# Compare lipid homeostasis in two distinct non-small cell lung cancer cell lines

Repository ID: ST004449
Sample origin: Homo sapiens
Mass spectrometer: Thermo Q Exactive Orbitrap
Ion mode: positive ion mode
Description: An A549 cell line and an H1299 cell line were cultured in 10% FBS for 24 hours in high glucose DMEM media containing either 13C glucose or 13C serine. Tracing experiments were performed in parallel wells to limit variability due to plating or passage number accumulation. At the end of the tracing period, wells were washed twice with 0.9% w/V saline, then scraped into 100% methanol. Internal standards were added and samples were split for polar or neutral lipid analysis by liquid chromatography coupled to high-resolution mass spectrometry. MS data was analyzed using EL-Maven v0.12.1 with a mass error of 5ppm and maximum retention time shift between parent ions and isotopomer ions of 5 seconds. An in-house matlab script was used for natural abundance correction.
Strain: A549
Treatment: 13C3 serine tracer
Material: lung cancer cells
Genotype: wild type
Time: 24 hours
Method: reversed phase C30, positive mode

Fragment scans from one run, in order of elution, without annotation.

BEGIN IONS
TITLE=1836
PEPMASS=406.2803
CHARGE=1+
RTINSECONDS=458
53.1368 26
54.1978 30
60.8756 32
117.2412 36
118.2788 34
129.0180 100
185.0812 87
185.4906 50
219.6151 33
349.7367 39
END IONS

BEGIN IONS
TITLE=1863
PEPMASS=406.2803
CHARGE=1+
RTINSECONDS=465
70.0794 42
89.0627 50
127.8932 48
129.0184 100
163.9760 47
185.0798 65
215.0128 46
END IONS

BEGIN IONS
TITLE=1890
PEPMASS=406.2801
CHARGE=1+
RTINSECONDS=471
53.6522 55
54.0284 54
100.4183 67
118.8211 58
129.0177 81
185.0807 100
229.6867 63
END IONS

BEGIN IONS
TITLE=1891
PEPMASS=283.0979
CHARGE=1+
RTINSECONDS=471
158.8117 10
191.0238 69
193.0800 8
242.8840 8
243.2430 10
283.0972 100
END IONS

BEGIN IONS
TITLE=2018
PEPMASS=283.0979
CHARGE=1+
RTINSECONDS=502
57.0699 10
60.0709 9
66.9961 8
69.0738 7
115.0675 8
191.0240 100
237.9548 10
283.0978 84
END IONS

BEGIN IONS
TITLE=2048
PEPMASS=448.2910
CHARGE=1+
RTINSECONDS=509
88.9744 40
93.9700 36
129.0183 100
144.1079 45
157.0130 76
185.0811 74
284.9537 50
END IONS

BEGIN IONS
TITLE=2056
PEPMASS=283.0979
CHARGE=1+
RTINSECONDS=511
69.0700 8
71.0856 10
111.9126 8
191.0230 38
283.0973 100
END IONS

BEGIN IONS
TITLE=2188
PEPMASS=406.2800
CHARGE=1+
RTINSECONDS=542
53.9235 15
129.0183 100
185.0807 80
193.0700 18
199.0571 19
271.9156 19
313.3226 20
END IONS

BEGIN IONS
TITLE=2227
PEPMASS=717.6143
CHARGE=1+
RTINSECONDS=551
77.9673 26
105.0698 64
204.1035 41
221.0227 33
384.3256 100
401.3495 44
END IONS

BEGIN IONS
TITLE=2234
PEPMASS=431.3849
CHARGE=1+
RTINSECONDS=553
53.2694 72
64.5000 77
74.1303 82
96.9175 100
296.8305 96
342.6752 89
END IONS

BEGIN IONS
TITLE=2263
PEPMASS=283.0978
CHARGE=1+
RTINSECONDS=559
60.5331 5
67.1318 5
79.8452 6
97.1012 7
174.6025 6
191.0238 100
283.0975 95
END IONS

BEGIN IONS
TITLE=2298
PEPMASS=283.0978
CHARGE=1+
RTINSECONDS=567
52.8971 4
83.0854 5
191.0236 79
241.9668 6
271.9740 6
283.0974 100
END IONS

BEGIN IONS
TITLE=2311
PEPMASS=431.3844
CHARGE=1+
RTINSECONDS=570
60.9081 72
72.6956 77
97.9071 70
116.7122 72
120.8462 75
131.8175 77
133.5103 70
143.6718 78
146.2912 87
191.5307 86
267.6291 100
END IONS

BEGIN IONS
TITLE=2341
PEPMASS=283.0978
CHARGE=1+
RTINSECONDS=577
80.8810 5
81.0700 5
126.1676 5
173.0131 5
191.0237 55
283.0978 100
END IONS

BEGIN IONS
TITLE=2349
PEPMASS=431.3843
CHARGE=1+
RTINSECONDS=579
53.9280 67
74.9383 70
93.9492 76
108.0967 82
130.8486 76
429.1725 100
END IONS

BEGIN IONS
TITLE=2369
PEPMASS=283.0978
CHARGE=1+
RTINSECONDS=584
91.9984 10
191.0241 91
270.8271 11
283.0963 100
END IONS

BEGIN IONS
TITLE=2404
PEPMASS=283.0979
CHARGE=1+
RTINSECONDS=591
53.9040 5
83.9838 6
109.1013 7
139.1679 7
191.0237 100
283.0971 77
END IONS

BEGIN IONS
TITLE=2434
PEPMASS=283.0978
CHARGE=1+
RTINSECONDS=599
54.0036 5
61.9022 5
99.0146 6
124.1488 6
191.0237 40
226.9907 7
250.1491 8
283.0974 100
END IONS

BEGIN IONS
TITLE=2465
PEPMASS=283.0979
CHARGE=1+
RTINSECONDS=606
57.0699 8
71.0146 8
108.0916 8
182.0527 8
191.0237 47
283.0973 100
END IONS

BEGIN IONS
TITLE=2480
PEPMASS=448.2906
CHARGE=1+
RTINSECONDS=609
150.1755 90
185.0818 91
234.7668 100
406.6993 84
END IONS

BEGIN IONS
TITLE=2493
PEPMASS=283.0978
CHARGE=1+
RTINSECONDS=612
60.0072 4
191.0238 100
230.8960 5
283.0979 100
END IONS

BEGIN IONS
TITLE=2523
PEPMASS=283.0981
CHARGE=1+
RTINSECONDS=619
80.0728 6
80.1088 5
95.0804 8
191.0242 86
228.8088 7
283.0979 100
END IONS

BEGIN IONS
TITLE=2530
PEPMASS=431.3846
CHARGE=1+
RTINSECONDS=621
92.9550 97
107.0364 95
139.8780 98
224.0462 99
271.9962 100
END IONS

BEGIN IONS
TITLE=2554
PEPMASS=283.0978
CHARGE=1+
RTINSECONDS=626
66.7670 3
191.0240 62
196.5901 3
283.0976 100
END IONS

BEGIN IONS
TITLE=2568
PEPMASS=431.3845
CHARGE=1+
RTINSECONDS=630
54.4116 67
61.2353 77
134.1357 98
215.4968 100
331.7399 94
END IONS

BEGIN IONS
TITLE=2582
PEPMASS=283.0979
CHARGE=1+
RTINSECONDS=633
98.0976 5
191.0240 100
271.9377 6
283.0977 83
END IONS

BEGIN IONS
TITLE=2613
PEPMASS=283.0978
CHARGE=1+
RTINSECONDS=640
173.0134 6
191.0239 100
283.0977 65
END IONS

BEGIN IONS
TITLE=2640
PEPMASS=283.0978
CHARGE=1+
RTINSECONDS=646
83.0857 7
185.8787 6
191.0240 91
199.0938 6
240.8705 7
283.0977 100
END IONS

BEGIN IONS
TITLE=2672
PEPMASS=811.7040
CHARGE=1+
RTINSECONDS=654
111.0917 100
138.8827 11
154.1517 12
173.9321 12
661.2357 12
END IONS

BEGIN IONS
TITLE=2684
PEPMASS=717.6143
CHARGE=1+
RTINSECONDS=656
105.0698 100
121.0871 26
356.3405 30
384.3241 55
442.2287 30
505.3959 27
590.7299 31
END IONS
